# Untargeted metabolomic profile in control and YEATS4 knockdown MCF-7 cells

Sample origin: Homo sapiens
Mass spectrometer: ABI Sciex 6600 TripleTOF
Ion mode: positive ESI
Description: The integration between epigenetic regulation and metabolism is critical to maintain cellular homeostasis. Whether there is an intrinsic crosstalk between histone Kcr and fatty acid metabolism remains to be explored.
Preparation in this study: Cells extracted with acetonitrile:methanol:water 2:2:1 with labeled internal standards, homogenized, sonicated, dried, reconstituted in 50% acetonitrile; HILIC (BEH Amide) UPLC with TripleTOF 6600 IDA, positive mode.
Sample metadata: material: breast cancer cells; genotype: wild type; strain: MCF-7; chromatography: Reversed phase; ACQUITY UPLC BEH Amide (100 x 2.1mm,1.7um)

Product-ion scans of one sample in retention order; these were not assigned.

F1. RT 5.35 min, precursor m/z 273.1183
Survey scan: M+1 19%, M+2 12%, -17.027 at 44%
strong (>30%): 123.0565 141.0666
medium (5-30%): 81.0492 70.0645 82.9952 84.0471 91.1230 93.0746 98.0989 114.0784 118.0649 125.0711 128.9547 140.0502 143.0464 156.0886 176.1007 210.9453 239.2791 242.1311 250.1366 185.1319

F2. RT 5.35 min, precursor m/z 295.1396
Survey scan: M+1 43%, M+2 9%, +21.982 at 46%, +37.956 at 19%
strong (>30%): 120.0861
medium (5-30%): 84.0484 103.0569 116.0078 123.0581 136.9475 148.0616
weak (<5%): 45.0496 61.0091 93.0746 98.0641 102.0578 122.0748 126.0365 130.0534 149.0328 174.0644 214.0552 231.1472 246.2223 183.8415 185.1128

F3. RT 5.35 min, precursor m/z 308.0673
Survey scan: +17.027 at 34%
strong (>30%): 162.0278 78.9850 112.0223 116.0199 125.0711 160.0250 187.0356 216.0605 244.0506 303.7875 58.0695 69.0308 76.0428 77.0177 84.0433 91.0573 101.0636 113.0241 120.0815 122.0763 124.0094 126.0570

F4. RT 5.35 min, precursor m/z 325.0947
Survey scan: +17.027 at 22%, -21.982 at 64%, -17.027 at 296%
strong (>30%): 76.0391 151.0573 233.0292
medium (5-30%): 208.0832 226.0941 244.0549 87.0444 97.0356 119.9968 122.0810 124.0047 125.0759 137.8651 140.0219 147.9761 152.0382 162.9091 172.0456 178.8792 186.0240 197.0412 210.0787

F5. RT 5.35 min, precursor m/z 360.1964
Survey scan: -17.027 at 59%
strong (>30%): 86.0990 110.0306 72.0821 88.0253 130.0518 147.0834 183.1219 201.1399
medium (5-30%): 92.0214 102.9300 151.0538 199.0109 226.0878 229.1218 241.1174 241.2440 244.1054 247.8680 257.0339 268.1859 314.1251 325.0004

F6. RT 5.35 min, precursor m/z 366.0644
strong (>30%): 116.0714 70.0668
medium (5-30%): 104.0594 146.0710 148.0685 174.0626
weak (<5%): 44.0385 102.0564 128.0036 170.8035 192.1012 233.9612 257.9495 292.7421 311.0788 349.1368 221.0363 225.2159 225.8174 229.7626 233.7591 237.2725

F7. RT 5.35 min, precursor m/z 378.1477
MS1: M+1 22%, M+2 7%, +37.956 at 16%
strong (>30%): 146.0676 70.0645 76.0232 130.0502 174.0589 231.0874 233.0699
medium (5-30%): 71.0502 116.0744 135.0823 179.0502 223.1370 74.0426 106.8578 107.0526 110.0055 111.0798 120.0861 148.9385 162.0242 169.0175 176.8867

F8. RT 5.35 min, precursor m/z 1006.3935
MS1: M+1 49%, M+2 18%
strong (>30%): 1006.3937
medium (5-30%): 499.3780 428.0690 88.8752 123.9640 245.2243 248.1225 269.9032 273.0989 310.2390 336.1304 354.8478 389.3932 482.5506 655.3671 741.4780 744.3010 886.7943 899.7101 914.3420 1004.5087 675.0304

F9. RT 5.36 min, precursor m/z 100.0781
strong (>30%): 100.0799 41.0299 42.0371 43.0186 56.0399 58.0299 59.0525 69.0332 82.0735
medium (5-30%): 41.9150 44.0161 46.9261 50.0305 52.9609 54.9855 58.8895 61.9701 64.8833 68.0558 68.8919 71.9415 72.9451

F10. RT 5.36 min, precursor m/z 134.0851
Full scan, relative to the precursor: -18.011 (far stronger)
strong (>30%): 58.0685 68.0523 70.0657 41.0407 64.9683 74.0269 88.0782
medium (5-30%): 44.0516 45.0393 86.0639 43.0407 46.0303 51.0255 54.0630 69.0367 71.0526 77.0400 78.0014 86.9423 116.0518 117.0547 42.0443

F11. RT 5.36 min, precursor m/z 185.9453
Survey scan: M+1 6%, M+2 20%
strong (>30%): 54.0341 67.0532 106.0662 126.0950 40.9642 42.0708 57.0725 58.0653 64.0146 66.0946 70.0692 74.0245 84.0485 86.0991 93.0516 95.0592 96.0828 112.9898 122.0997 125.0776 131.9144 168.1071

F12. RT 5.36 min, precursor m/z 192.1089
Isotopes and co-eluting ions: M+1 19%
strong (>30%): 192.1072 147.1091
medium (5-30%): 133.0921 174.0980 43.0204 43.9854 58.9953 60.0818 61.0893 80.0515 98.0628 102.0934 103.9678 112.0090 119.0827 120.0847 122.0687 131.9919 146.1068 148.1131 149.0484 178.8117

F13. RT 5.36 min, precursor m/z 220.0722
strong (>30%): 58.9953 70.0692 128.0562 174.0683 177.1430 147.1091 157.0859 178.1076 192.1092 43.0573 44.9704 86.9908 90.0597 92.0403 98.0614 98.9807 105.0021 114.0950 116.0730 124.0737 130.0647 146.0983

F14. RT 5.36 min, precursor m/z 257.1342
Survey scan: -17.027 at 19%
strong (>30%): 147.9780 110.0720 156.0817
medium (5-30%): 98.9793 74.0608 119.9476 57.0332 64.0000 82.0709 95.0414 96.0566 99.9843 108.9719 122.0749 124.0455 125.0383 142.1336 151.0695 165.9928 167.0865 174.0553 176.0990

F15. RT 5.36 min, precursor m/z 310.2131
strong (>30%): 198.0784 213.1352 70.0681 122.0687 171.0683 180.0749 236.1354 254.1492 310.2171 101.0651 123.0785 152.0713 155.0703 156.0800 170.0698 188.0789 189.0844 208.1442
medium (5-30%): 59.9577 94.9072 107.0905 111.8782

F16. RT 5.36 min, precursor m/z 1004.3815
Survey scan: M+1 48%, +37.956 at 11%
strong (>30%): 1004.3850
medium (5-30%): 497.3643 428.0607
weak (<5%): 180.0730 188.0596 212.9568 213.1270 221.8040 254.1492 299.8763 395.3035 410.0408 424.9523 426.8142 426.9885 464.5539 503.1038 518.4828 528.0790 539.7726 552.6279 565.1466

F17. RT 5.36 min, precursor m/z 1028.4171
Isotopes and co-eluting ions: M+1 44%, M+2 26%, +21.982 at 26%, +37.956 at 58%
strong (>30%): 1028.4225
medium (5-30%): 1004.3806
weak (<5%): 938.5193 1025.2205 178.1733 211.8794 250.2991 252.7799 298.6923 325.1654 339.2038 342.8971 352.1451 354.8773 368.1599 371.8201 406.8881 411.2027 425.0015 486.1791 497.3423 500.0979

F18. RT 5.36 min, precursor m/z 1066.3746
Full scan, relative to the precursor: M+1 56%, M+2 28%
strong (>30%): 1066.3718 1028.4135
medium (5-30%): 800.6803 1025.2655
weak (<5%): 125.1090 194.8616 203.1542 262.9279 285.9081 299.7182 426.3324 441.4460 464.4691 486.8580 501.9539 502.8580 521.7712 544.7897 556.4139 559.2153 565.3604 568.7204

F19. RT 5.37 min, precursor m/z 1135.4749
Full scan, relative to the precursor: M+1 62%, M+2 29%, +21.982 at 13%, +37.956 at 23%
strong (>30%): 1135.4840
medium (5-30%): 1066.3718
weak (<5%): 152.8834 180.9019 196.1349 209.9404 212.8952 216.7740 267.7169 302.8748 310.3285 325.1756 330.3992 363.0060 413.4429 477.7778 500.2582 504.2645 513.8913 540.9128 545.1735 556.6194

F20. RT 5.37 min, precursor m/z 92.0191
strong (>30%): 44.0516
medium (5-30%): 45.0525 43.0426 46.0465 40.9867 42.0116 47.0041 49.9947 51.0124 54.0103 63.0289 64.0888 66.0968 67.8913 69.0273 70.0516 70.9721 73.0027 78.9988 79.8869 80.9417 83.0350

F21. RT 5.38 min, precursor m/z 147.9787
strong (>30%): 74.0064 68.0512 86.0626
medium (5-30%): 84.0833 46.9964 88.0228 44.0488 102.0040 58.0653 55.9810 120.0138 57.0715 67.0555 44.9799
weak (<5%): 42.0352 85.0655 41.0452 56.9664 59.9697 72.0822 132.0662

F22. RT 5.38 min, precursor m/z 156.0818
strong (>30%): 110.0749 83.0619 93.0462
medium (5-30%): 82.0544 56.0505 95.0634 81.0467
weak (<5%): 66.0352 68.0535 41.0398 55.0429 60.0568 72.0810 74.0112 84.0820 85.0785 88.0228

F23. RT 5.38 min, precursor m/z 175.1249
strong (>30%): 70.0669
medium (5-30%): 60.0568
weak (<5%): 116.0715 72.0822 130.1016 71.0503 84.0859 86.0144 93.0489 100.0251 110.0779

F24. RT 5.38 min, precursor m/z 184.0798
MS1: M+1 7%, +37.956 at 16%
strong (>30%): 125.0037 86.0965
medium (5-30%): 98.9863 83.0017 71.0728 60.0818 45.0345 70.0681
weak (<5%): 101.0100 111.0103 44.0506 56.0505 69.0472 80.9746 101.9529 104.1083 121.0461 149.0398 166.0743 184.0800

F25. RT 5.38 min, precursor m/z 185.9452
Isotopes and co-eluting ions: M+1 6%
strong (>30%): 125.0084 71.0751 85.0007 86.0965 98.9905 126.0950 168.1126 41.0407 56.0610 67.0555 82.9889 84.0047 97.0301 100.9069 101.9543 103.0171 106.0430 111.0014 112.0165 112.9988 115.0729 147.8942

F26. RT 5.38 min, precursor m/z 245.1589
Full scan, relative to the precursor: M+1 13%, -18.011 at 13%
strong (>30%): 245.1564 70.0657
medium (5-30%): 58.0653 100.0827 86.0613 142.0365 158.0862 59.0752 114.0545 140.0770 60.0829 71.0135 80.0528 84.0833 116.0715
weak (<5%): 44.9214 48.0164 59.9001 63.9820 69.0355 85.0552 85.8659

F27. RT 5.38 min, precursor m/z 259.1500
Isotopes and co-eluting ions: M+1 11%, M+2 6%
strong (>30%): 175.1250 70.0681 128.0022 98.9779 116.0715 72.0822 149.9712
medium (5-30%): 60.0612 102.0593 110.0735 115.0910 129.0154 130.1048 152.0089 154.0900 158.1021 170.0167 227.1501 41.0389 71.0550 85.0357 87.0944

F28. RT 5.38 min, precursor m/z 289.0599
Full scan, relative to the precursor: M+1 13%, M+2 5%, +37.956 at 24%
strong (>30%): 186.0300 243.0529 158.0349 140.0171 214.0184
medium (5-30%): 87.0563 98.9765 112.0313 116.0170 128.0006 188.0327 197.0493 215.0559 58.9953 60.0448 65.0261 70.0634 76.0441 90.0557 97.9988 117.8986 120.0616

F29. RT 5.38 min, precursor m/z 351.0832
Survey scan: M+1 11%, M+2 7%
strong (>30%): 351.0804
medium (5-30%): 186.0300 306.8352 55.9022 63.8910 66.0751 88.9296 94.9319 98.0559 100.0630 118.9707 120.1632 120.8606 140.0237 149.9918 158.0738 192.8872 195.9559 204.1410 216.2157 217.9384 223.2485

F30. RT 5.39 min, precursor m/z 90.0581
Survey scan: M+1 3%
strong (>30%): 44.0515

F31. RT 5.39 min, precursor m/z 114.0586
strong (>30%): 44.0506
medium (5-30%): 68.0522 41.0389 86.0625 42.0343 43.0186 45.0458
weak (<5%): 69.0483 72.0833 93.1234 96.0813 97.0549 102.9300 111.0442 40.9165 43.9182 47.9881 50.0613 51.0355 52.0160 54.0371 54.9625

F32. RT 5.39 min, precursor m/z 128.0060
strong (>30%): 55.0543 82.0683 56.9685
medium (5-30%): 42.0370 54.8917 53.0386 53.9947 56.0494 69.0354 70.0668 86.0625 86.9134 95.9697 114.0378 118.0832 41.0407 43.0315 44.0152 46.0359 49.0728 51.0204 59.0622

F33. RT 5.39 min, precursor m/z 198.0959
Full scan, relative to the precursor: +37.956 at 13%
strong (>30%): 98.9792 139.0192 86.0990
medium (5-30%): 94.9920 113.0032 71.0750 54.9834 57.0703 58.0684 60.0850 45.0317 66.9162 88.0240 104.1125 107.0743 109.9923 138.0747 154.0410 166.0633 169.1252 187.9631 135.9870

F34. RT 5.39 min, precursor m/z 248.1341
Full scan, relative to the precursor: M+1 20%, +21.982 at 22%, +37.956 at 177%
strong (>30%): 130.0518 98.9792 128.0036 74.0643 84.0523
medium (5-30%): 56.0494 85.0330 101.0777 109.9967 147.0833 170.0513 56.9685 58.0663 60.0589 68.0476 83.0477 97.9931 100.9590 103.0398 121.0428 133.1131 137.0610

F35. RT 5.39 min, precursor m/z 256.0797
strong (>30%): 124.0406 60.0818 83.9737 98.9778 130.0534
medium (5-30%): 69.0366 71.0004 75.0862 81.0567 85.0278 89.0621 102.0990 103.8488 114.0273 143.0044 155.0683 166.0669 174.0255 200.1704 211.1209 221.1533 45.0317

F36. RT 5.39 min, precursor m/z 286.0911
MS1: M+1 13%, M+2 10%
strong (>30%): 94.9345 214.9567 40.9606 112.9165 153.0553 156.0394 166.0542 179.0765 181.0661 193.0724 195.0733 211.1515 237.0971 237.9137 240.1081 269.1118 195.9281 196.9386 199.0803 199.2270 202.2056 205.0554

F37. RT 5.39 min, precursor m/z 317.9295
strong (>30%): 133.9348 217.0573 161.9705
medium (5-30%): 136.0460 182.8918 68.9012 70.0668 72.8754 74.8842 109.9805 115.0094 121.0969 128.0084 132.0838 134.9141 161.1595 165.9673 168.9115 171.0424 171.9847 181.9409 183.9691

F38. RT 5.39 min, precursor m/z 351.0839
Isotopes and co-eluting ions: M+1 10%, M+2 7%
strong (>30%): 351.0800
medium (5-30%): 53.9658 61.0805 85.8983 87.0903 97.8874 127.9957 135.8396 141.8287 172.0363 179.9879 203.8958 204.0765 205.0332 207.9615 286.7662 299.9807 300.1072 331.6594 333.1712 229.9841 230.9933

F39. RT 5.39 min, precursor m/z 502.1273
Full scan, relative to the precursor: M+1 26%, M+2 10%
strong (>30%): 258.0713 399.0954 324.0611 140.0202 155.0333 243.0526 81.0479 123.0581 142.0380 151.0555 183.0382 198.0109 245.0703 296.0648
medium (5-30%): 84.0432 144.9335 168.0177 170.0385 174.0143 185.9473 202.0098 208.0892

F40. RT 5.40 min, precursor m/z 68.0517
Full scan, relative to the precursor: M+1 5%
strong (>30%): 68.0511 40.3262 40.5371 41.0452 42.0361 52.6310 53.8121 54.7367 56.2926 57.4713 57.9613 59.0308
medium (5-30%): 40.0207 40.9336 43.9834 44.9741 45.9254 47.9063 48.0153 48.9007 51.0666 54.0929

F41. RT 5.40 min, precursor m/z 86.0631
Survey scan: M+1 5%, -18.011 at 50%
strong (>30%): 68.0511 41.0398 44.0515 42.0352 58.0652
medium (5-30%): 41.9032 43.0563 45.8997 46.9790 49.0758 52.9956 56.0493 60.0262 61.9225 62.0287 62.9876 64.9897 69.8881 70.0644 76.0599 77.9417 78.9812

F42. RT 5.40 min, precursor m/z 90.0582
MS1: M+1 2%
strong (>30%): 44.0506

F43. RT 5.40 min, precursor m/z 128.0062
strong (>30%): 44.0496 55.0553
medium (5-30%): 82.0657 56.9663 81.0491 40.9696 42.0343 44.9977 65.0396 84.0793 86.9133 91.8839 95.0591 43.0222 45.9654 54.0371 55.9389 60.0458 63.9785 67.0416 68.0024 68.9642

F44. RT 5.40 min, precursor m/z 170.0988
strong (>30%): 110.0733
medium (5-30%): 124.0876 83.0656 128.0751 81.0491 109.0774 152.0815
weak (<5%): 107.0612 42.0361 96.0689 97.0771 135.0724 44.0496 54.0340 55.0542 68.0522 80.0502 82.0581 84.0870 92.0510 111.0841 153.0796

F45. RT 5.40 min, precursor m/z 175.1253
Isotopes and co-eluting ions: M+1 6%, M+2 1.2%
strong (>30%): 70.0680
medium (5-30%): 60.0567 74.0075 170.1227 72.0833 84.0819 116.0759
weak (<5%): 43.0287 67.0611 83.0656 86.0064 88.0780 98.0641 100.0264 110.0748 130.1014 152.0867

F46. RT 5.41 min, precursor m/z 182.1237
strong (>30%): 91.0559 136.0788 123.0487 119.0533
medium (5-30%): 95.0481 98.9791 77.0386 70.0680 122.1011 83.0003 96.0854 99.9800
weak (<5%): 54.9875 56.0493 103.0611 107.0496 108.0816 109.0656 111.0071 118.0663 121.0938

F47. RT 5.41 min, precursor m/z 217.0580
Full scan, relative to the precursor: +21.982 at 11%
strong (>30%): 56.9663 128.0084 109.9966 70.0680 81.9995 98.9791 74.0631
medium (5-30%): 56.0504 97.9931 116.0759 72.0797 83.0515 146.0183 44.0506 45.0326 55.0542 60.0458 67.9282 71.9497 74.8963 84.0471 90.0529

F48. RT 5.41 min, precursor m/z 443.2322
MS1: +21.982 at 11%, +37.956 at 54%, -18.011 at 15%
strong (>30%): 213.1308 70.0668
medium (5-30%): 116.0744 128.0052 199.1100 264.1458 185.0993 195.0811 365.2045 407.1937 56.9642 74.0655 88.0714 98.9805 109.9937 132.0789 165.8080 171.1195 189.7727 193.8445 200.0153 222.1408

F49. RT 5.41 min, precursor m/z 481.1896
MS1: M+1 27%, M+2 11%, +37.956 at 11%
strong (>30%): 481.1868 213.1288 116.0729 132.0789 363.2198 384.1225
medium (5-30%): 59.0254 70.0727 78.0323 105.8533 112.1532 120.9809 121.8326 122.9131 127.0561 129.0903 149.0224 174.9034 191.9940 197.8646 201.1000 219.8969

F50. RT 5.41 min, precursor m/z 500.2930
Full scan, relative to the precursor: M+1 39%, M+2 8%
strong (>30%): 268.1812 339.2551 367.2431 500.2983 155.0840 70.0656 85.9296 132.0838 240.1864
medium (5-30%): 62.9831 143.1405 144.0701 159.1869 174.0810 179.0163 187.9707 193.0626 196.2213 206.8544 217.0241 217.8178 233.1256

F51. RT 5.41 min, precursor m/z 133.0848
strong (>30%): 44.0515 45.0543 43.0315
medium (5-30%): 91.0613 90.0596
weak (<5%): 69.0564 87.0575 88.0834

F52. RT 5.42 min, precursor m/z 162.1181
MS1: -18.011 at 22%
strong (>30%): 43.0195 85.0330 44.0506 103.0398 60.0785 45.0534 102.0947
medium (5-30%): 46.0655 57.0353 58.0663 66.0351 80.0502 81.0454 86.9881 88.0622 91.0667 106.1080 107.0845 111.0161 120.0476 150.0932 117.0789

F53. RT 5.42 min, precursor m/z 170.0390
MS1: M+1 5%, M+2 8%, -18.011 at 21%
strong (>30%): 110.0733
medium (5-30%): 124.0876 128.0752 56.0494 83.0657 84.0819 81.0529 96.0758 109.0774 135.0708
weak (<5%): 40.0189 42.0379 55.0480 66.0374 69.0436 70.0633 79.0499 92.0537 93.0569 97.0522 107.0569 109.9495

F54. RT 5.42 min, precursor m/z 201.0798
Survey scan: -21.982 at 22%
strong (>30%): 110.0748 44.0534 82.9965 98.9820 170.1246 42.9854 58.0652 59.9326 70.0680 71.9486 82.0212 98.0975 99.9828 102.0606 112.0238 118.0817 124.0939 128.9610 135.1296 155.0456 184.0378
medium (5-30%): 55.9904

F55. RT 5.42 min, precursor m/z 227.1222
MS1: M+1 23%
strong (>30%): 84.0832 128.0084
medium (5-30%): 56.9663 110.0748 124.0954 81.9996 83.0669 85.0006 97.0785 97.9987 109.0759 114.9943 126.0286 128.8860 167.0136 168.1434 202.8637 145.9996 147.1515 151.1557 151.8788 152.8833

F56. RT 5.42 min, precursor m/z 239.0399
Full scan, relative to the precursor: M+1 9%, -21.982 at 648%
strong (>30%): 98.9778 110.0999
medium (5-30%): 40.0056 81.0491 84.0845 96.0799 102.9899 112.0342 152.0191 175.9105 179.0916 221.9587 43.0232 50.0643 154.1963 158.8521 159.0523 162.1029 164.8719 168.0924 170.0367 171.9571

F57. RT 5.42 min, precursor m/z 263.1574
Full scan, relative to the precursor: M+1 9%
strong (>30%): 132.0806 90.0583
weak (<5%): 44.0506

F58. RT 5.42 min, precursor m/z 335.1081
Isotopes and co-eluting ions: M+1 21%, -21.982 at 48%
strong (>30%): 132.0822 90.0583

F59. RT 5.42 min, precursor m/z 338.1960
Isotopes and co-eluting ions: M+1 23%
strong (>30%): 175.1248 90.0556
medium (5-30%): 44.0525 66.9760 72.0106 86.0612 90.9380 116.0759 132.0742 134.0731 173.0239 181.8025 192.1791 207.0708 230.1185 230.7820 231.0147 234.1202 261.7895 262.7431 280.3060 297.8764

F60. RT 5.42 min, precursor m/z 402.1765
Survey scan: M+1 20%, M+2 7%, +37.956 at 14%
strong (>30%): 90.0569
medium (5-30%): 44.0497 64.0438 73.0290 91.9189 101.0692 115.0335 121.0722 133.0547 136.0608 145.0012 182.0755 183.0762 190.0323 190.8042 219.1432 224.0532 236.0704 282.7678 309.1631 309.9965 312.7516
